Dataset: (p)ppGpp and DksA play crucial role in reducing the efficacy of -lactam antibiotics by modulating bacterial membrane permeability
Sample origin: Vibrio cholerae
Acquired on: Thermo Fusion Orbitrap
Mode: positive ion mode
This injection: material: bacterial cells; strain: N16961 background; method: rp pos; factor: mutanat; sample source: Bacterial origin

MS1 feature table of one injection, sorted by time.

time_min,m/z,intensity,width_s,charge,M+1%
10.18,617.5121,1.0e4,43,-,-
10.18,105.0398,8.3e3,44,-,-
10.18,131.9614,7.0e3,11,-,-
10.21,217.1587,3.5e4,9,-,-
10.21,315.1566,3.0e4,5,-,-
10.21,575.3921,2.6e4,7,-,-
10.21,775.5488,1.4e4,45,-,-
10.21,261.1852,1.2e4,12,-,-
10.21,317.2114,1.1e4,25,-,-
10.21,214.2166,1.0e4,11,-,-
10.24,181.0496,3.3e4,7,-,-
10.24,352.2483,2.5e4,9,-,-
10.24,449.3867,2.5e4,7,-,-
10.24,737.5156,2.5e4,53,-,-
10.24,280.2635,2.2e4,7,-,-
10.24,303.1956,1.8e4,48,-,-
10.24,732.5181,1.1e4,45,-,-
10.24,141.1638,8.6e3,11,-,-
10.27,386.7324,2.7e4,46,-,-
10.27,532.3585,1.7e4,12,-,-
10.27,434.3606,1.4e4,9,-,-
10.27,295.1880,1.3e4,18,-,-
10.27,589.5189,1.0e4,48,-,-
10.27,144.1383,9.2e3,12,-,-
10.30,285.2425,3.8e4,18,-,-
10.30,195.1744,3.1e4,9,-,-
10.30,529.8807,2.9e4,12,2,63
10.30,315.1958,2.6e4,5,-,-
10.30,411.0938,2.0e4,7,-,-
10.30,797.5307,1.8e4,46,-,-
10.30,603.5348,1.7e4,43,1,53
10.30,289.2163,1.7e4,25,-,-
10.30,527.4030,1.3e4,9,-,-
10.30,794.5180,1.2e4,12,-,-
10.30,441.3730,1.1e4,7,-,-
10.30,783.5154,8.8e3,21,-,-
10.30,560.4706,7.9e3,14,-,-
10.33,742.4714,3.7e4,52,-,-
10.33,417.1394,3.3e4,11,-,-
10.33,539.2617,2.8e4,9,-,-
10.33,475.2972,2.7e4,16,-,-
10.33,551.5042,2.3e4,46,1,51
10.33,510.3453,1.9e4,12,2,49
10.33,645.4489,1.7e4,43,-,-
10.33,275.2371,1.4e4,21,-,-
10.33,365.7335,1.4e4,21,-,-
10.33,882.5706,1.2e4,9,-,-
10.33,579.5256,1.1e4,16,-,-
10.33,774.4596,9.7e3,9,-,-
10.33,370.3318,9.4e3,7,-,-
10.33,612.5573,9.4e3,12,-,-
10.33,519.4406,8.5e3,25,-,-
10.33,589.4806,8.4e3,27,-,-
10.33,273.2424,7.2e3,39,-,-
10.36,295.2247,2.9e4,14,-,-
10.36,507.8675,2.9e4,12,2,64
10.36,401.1670,2.4e4,11,-,-
10.36,375.2871,2.3e4,7,-,-
10.36,357.2611,2.2e4,7,-,-
10.36,408.3086,2.0e4,7,-,-
10.36,792.5749,1.1e4,23,-,-
10.36,387.1515,1.1e4,7,-,-
10.36,442.3010,1.1e4,20,-,-
10.36,747.5738,1.1e4,43,-,-
10.36,237.2213,8.6e3,16,-,-
10.36,205.1951,7.9e3,11,-,-
10.36,140.9525,7.4e3,16,-,-
10.39,150.1125,3.7e4,155,-,-
10.39,484.3848,2.2e4,12,-,-
10.39,445.3138,2.2e4,11,-,-
10.39,401.2874,2.0e4,12,-,-
10.39,440.3582,2.0e4,12,-,-
10.39,489.3401,1.6e4,12,-,-
10.39,565.5667,1.3e4,41,-,-
10.39,559.5174,1.1e4,28,-,-
10.39,151.0452,1.0e4,46,-,-
10.39,506.2572,9.6e3,11,-,-
10.42,286.2741,2.9e4,7,-,-
10.42,528.4108,2.5e4,9,-,-
10.42,485.8544,2.4e4,12,2,56
10.42,572.4370,2.2e4,9,-,-
10.42,621.4185,1.7e4,7,-,-
10.42,616.4634,1.7e4,9,-,-
10.42,702.4687,1.7e4,14,-,-
10.42,444.4049,1.6e4,16,-,-
10.42,582.5091,1.6e4,39,-,-
10.42,488.3321,1.3e4,12,-,-
10.42,195.0876,1.0e4,57,-,-
10.42,354.3731,9.0e3,12,-,-
10.45,395.2406,3.2e4,12,-,-
10.45,282.2792,2.3e4,14,-,-
10.45,390.2851,1.9e4,14,-,-
10.45,463.8413,1.7e4,12,-,-
10.45,587.4649,1.6e4,46,-,-
10.45,277.2166,1.5e4,21,-,-
10.45,731.4818,1.3e4,16,2,75
10.45,421.3291,9.8e3,11,-,-
10.45,214.1131,8.1e3,12,-,-
10.48,537.5353,3.4e4,41,1,39
10.48,399.3946,3.3e4,12,-,-
